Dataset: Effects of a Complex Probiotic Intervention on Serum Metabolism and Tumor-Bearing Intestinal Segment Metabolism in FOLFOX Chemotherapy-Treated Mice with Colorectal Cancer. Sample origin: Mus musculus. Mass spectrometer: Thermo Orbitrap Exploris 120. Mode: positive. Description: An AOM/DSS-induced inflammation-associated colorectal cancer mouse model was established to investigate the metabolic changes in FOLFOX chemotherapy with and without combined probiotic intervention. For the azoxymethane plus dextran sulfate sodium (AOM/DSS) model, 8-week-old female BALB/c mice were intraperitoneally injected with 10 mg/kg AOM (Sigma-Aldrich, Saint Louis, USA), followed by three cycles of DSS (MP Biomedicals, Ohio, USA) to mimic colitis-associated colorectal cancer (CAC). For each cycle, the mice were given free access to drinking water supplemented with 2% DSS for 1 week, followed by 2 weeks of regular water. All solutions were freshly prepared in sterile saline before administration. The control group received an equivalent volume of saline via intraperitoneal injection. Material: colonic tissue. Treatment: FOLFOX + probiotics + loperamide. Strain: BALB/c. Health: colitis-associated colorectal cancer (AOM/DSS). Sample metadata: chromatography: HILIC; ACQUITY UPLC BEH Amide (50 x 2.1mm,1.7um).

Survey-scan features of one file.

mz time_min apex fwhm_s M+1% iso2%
247.094 0.40 8.6e5 3 - -
125.071 0.40 8.4e5 4 - -
328.232 0.40 8.2e5 3 - -
116.070 0.40 8.0e5 4 - -
226.165 0.40 7.3e5 6 - -
158.060 0.40 5.1e5 5 - -
229.154 0.40 4.0e5 3 - -
129.102 0.40 2.9e5 15 - -
110.060 0.40 2.3e5 4 - -
219.134 0.41 2.1e6 4 - -
253.164 0.41 1.8e6 5 - -
302.305 0.41 1.8e6 4 - -
89.619 0.41 1.5e6 6 - -
270.191 0.41 8.5e5 8 - -
150.055 0.41 8.1e5 3 - -
165.112 0.41 6.5e5 3 - -
251.105 0.41 6.2e5 3 - -
372.259 0.41 5.5e5 3 - -
782.495 0.41 5.2e5 7 - -
187.094 0.41 4.5e5 2 - -
74.060 0.41 3.2e5 9 - -
174.149 0.41 3.1e5 6 - -
826.626 0.41 1.8e5 5 - -
1059.865 0.43 2.4e6 3 60 34
1081.849 0.43 1.8e6 3 - -
84.286 0.43 1.1e6 3 - -
416.285 0.43 8.7e5 3 - -
304.284 0.43 5.7e5 3 - -
85.399 0.43 4.7e5 8 - -
182.081 0.43 4.3e5 4 - -
304.186 0.43 3.3e5 4 - -
747.515 0.43 3.0e5 3 - -
496.420 0.43 2.7e5 15 - -
83.394 0.43 2.6e5 7 - -
83.170 0.43 2.1e5 6 - -
614.482 0.43 2.0e5 11 - -
84.510 0.44 2.2e6 3 - -
820.523 0.44 1.9e6 9 53 -
1033.849 0.44 1.4e6 3 51 -
205.118 0.44 1.4e6 3 - -
1031.833 0.44 1.2e6 3 68 -
754.574 0.44 9.0e5 5 44 -
89.071 0.44 8.2e5 2 - -
460.311 0.44 7.0e5 4 - -
722.511 0.44 5.4e5 5 47 -
90.291 0.44 4.7e5 5 - -
80.503 0.44 3.1e5 5 - -
90.403 0.44 2.7e5 7 - -
84.397 0.45 2.2e6 3 - -
792.551 0.45 2.1e6 5 55 -
84.621 0.45 1.6e6 3 - -
790.535 0.45 1.2e6 5 53 -
794.565 0.45 1.2e6 4 51 -
246.242 0.45 9.4e5 3 - -
504.337 0.45 9.0e5 4 - -
800.612 0.45 8.7e5 5 59 -
782.643 0.45 7.8e5 5 42 -
314.207 0.45 7.3e5 3 - -
823.544 0.45 7.1e5 5 - -
738.542 0.45 6.1e5 8 - -
786.502 0.45 5.9e5 3 - -
799.599 0.45 5.3e5 6 - -
783.666 0.45 4.9e5 5 - -
783.477 0.45 4.8e5 7 - -
782.690 0.45 3.7e5 6 - -
818.563 0.45 2.9e5 5 - -
86.840 0.45 2.5e5 5 - -
817.644 0.45 2.5e5 6 - -
87.736 0.45 2.3e5 4 - -
764.521 0.46 2.0e6 5 55 -
124.052 0.46 1.5e6 2 - -
173.078 0.46 1.3e6 4 - -
279.137 0.46 9.3e5 4 - -
168.123 0.46 9.2e5 3 - -
286.310 0.46 8.0e5 3 - -
149.074 0.46 7.5e5 4 - -
89.060 0.46 6.0e5 3 - -
283.128 0.46 5.9e5 3 - -
334.142 0.46 4.3e5 3 - -
189.052 0.46 4.1e5 3 - -
133.086 0.46 3.9e5 6 - -
784.659 0.46 3.4e5 5 - -
192.106 0.46 3.4e5 5 - -
826.563 0.46 2.7e5 4 - -
797.082 0.46 2.6e5 7 - -
173.092 0.46 2.5e5 8 - -
731.576 0.46 2.5e5 3 - -
85.395 0.46 2.3e5 3 - -
794.060 0.46 1.9e5 3 - -
82.844 0.46 1.7e5 4 - -
363.082 0.47 2.5e6 5 19 -
774.597 0.47 1.9e6 7 - -
284.206 0.47 1.9e6 4 18 -
81.395 0.47 1.6e6 3 - -
277.104 0.47 1.5e6 3 - -
279.097 0.47 1.3e6 4 - -
771.569 0.47 9.2e5 5 - -
548.363 0.47 5.9e5 4 - -
102.055 0.47 4.3e5 3 - -
118.086 0.47 3.6e5 16 - -
